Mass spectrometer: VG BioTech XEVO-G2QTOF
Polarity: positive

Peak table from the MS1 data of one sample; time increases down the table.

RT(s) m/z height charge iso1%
677 182.192 5.4e2 - -
677 595.292 3.3e2 - -
677 283.288 3.8e2 - -
677 466.403 3.3e2 - -
677 273.168 4.9e2 - -
678 422.385 4.3e2 - -
678 103.132 5.2e2 - -
678 570.455 3.6e2 - -
678 271.274 6.9e2 - -
678 149.932 6.8e2 - -
679 279.094 8.0e2 - -
679 190.957 5.6e2 - -
679 240.268 4.3e2 - -
679 102.093 4.3e2 - -
679 251.187 7.2e2 - -
679 229.144 5.7e2 - -
679 466.416 3.9e2 1 35
679 251.189 5.4e2 - -
679 171.150 6.5e2 - -
679 669.286 4.1e2 - -
679 594.291 4.8e2 - -
679 669.301 4.8e2 - -
679 252.220 4.4e2 - -
680 170.099 4.3e2 - -
680 620.263 6.6e2 - -
680 593.287 5.4e2 - -
680 382.312 4.2e2 - -
680 638.271 3.5e2 - -
680 382.317 4.4e2 - -
680 637.267 5.2e2 - -
681 451.285 5.2e2 - -
681 251.185 6.4e2 - -
681 593.280 3.8e2 - -
681 102.092 4.0e2 - -
681 615.406 7.0e2 1 53
681 479.280 6.3e2 - -
681 147.934 5.5e2 - -
681 381.241 6.4e2 - -
681 181.124 4.8e2 - -
681 315.195 3.7e2 - -
